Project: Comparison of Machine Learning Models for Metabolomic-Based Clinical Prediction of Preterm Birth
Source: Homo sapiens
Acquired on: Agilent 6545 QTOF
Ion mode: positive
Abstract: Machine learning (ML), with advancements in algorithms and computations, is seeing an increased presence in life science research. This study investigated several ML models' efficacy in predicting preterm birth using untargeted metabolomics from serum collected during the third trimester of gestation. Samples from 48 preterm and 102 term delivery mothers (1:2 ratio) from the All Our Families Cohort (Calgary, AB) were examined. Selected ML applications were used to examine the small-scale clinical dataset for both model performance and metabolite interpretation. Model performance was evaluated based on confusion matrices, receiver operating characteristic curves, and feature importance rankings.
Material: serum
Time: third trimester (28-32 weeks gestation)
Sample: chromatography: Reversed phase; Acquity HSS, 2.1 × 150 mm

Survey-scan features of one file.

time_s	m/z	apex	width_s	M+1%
546	520.352	1.5e3	10	23
546	279.192	1.2e3	8	-
546	275.161	1.2e3	7	-
546	286.085	1.1e3	10	-
546	451.803	7.0e2	12	-
547	454.282	3.0e3	13	47
547	265.572	1.7e3	10	-
547	251.163	1.3e3	4	-
547	405.224	5.2e2	4	-
547	495.127	1.3e3	10	23
547	274.179	6.7e2	4	-
547	245.059	5.6e2	10	-
547	514.393	5.2e2	10	-
548	451.163	3.9e3	9	18
548	307.223	1.3e3	7	-
548	191.162	9.6e2	6	-
548	335.218	7.4e2	18	-
548	323.145	3.0e3	5	17
548	530.136	1.0e3	9	-
548	578.362	7.4e2	11	-
548	292.190	6.9e2	6	-
548	556.349	6.9e2	13	-
549	198.602	9.2e2	4	-
549	329.207	7.8e2	7	-
549	494.322	7.5e2	5	-
549	637.394	6.5e2	15	-
550	278.639	8.4e2	5	-
550	841.547	6.3e2	10	-
550	293.208	6.2e2	11	-
550	432.268	3.4e3	13	44
550	425.213	9.9e2	3	-
550	540.304	9.6e2	5	-
550	429.790	8.5e2	13	-
550	335.161	3.5e3	4	19
550	518.323	2.6e3	5	-
550	411.198	6.7e2	10	-
551	261.145	6.9e2	4	-
551	287.585	6.2e2	7	-
551	534.336	6.0e2	14	-
552	495.189	1.9e3	4	19
